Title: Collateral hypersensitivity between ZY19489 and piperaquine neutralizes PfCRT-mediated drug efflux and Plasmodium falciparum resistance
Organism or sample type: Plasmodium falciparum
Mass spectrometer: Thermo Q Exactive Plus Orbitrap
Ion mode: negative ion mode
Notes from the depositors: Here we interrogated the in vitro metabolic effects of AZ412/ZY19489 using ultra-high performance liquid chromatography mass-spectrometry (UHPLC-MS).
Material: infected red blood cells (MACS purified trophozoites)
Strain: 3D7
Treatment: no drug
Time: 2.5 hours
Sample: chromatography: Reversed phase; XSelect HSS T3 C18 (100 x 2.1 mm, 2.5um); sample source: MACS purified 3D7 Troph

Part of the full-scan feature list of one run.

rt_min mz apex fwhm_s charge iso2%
0.62 219.144 8.1e4 18 - -
0.67 135.046 4.9e5 385 - -
0.67 219.144 9.1e4 6 - -
0.68 121.031 5.6e4 22 - -
0.69 300.128 6.2e4 23 - -
0.80 219.144 8.0e4 73 - -
0.85 187.010 1.0e5 5 1 16
0.85 202.027 5.7e4 5 - -
0.86 201.026 4.4e5 6 1 14
0.89 141.014 6.9e4 2 - -
0.90 140.999 6.3e4 4 - -
0.91 127.002 4.9e5 26 - -
0.91 209.005 4.1e5 24 - -
0.91 283.029 9.4e4 17 - -
0.91 239.130 6.3e4 19 - -
0.91 141.005 5.8e4 2 - -
0.91 276.992 5.6e4 9 - -
0.99 142.975 5.4e4 25 - -
1.03 141.015 1.3e5 5 - -
1.04 141.029 7.6e4 12 - -
1.06 140.972 6.7e4 14 - -
1.11 308.209 3.9e5 74 - -
1.11 141.029 9.3e4 11 - -
1.11 470.989 6.8e4 20 - -
1.12 141.005 8.7e4 9 - -
1.14 174.957 5.7e4 5 - -
1.14 223.014 5.2e4 6 - -
1.15 306.982 7.9e4 23 - -
1.15 716.999 6.5e4 15 - -
1.17 701.025 9.0e4 18 - -
1.17 415.059 6.9e4 15 - -
1.18 797.044 3.4e5 8 1 7
1.18 373.012 3.3e5 22 - -
1.18 127.997 2.2e5 9 - -
1.18 455.015 2.0e5 20 1 -
1.18 664.985 1.6e5 7 1 -
1.18 746.989 1.2e5 8 1 -
1.18 418.975 1.2e5 11 - -
1.18 619.022 1.1e5 19 - -
1.18 388.986 1.0e5 18 - -
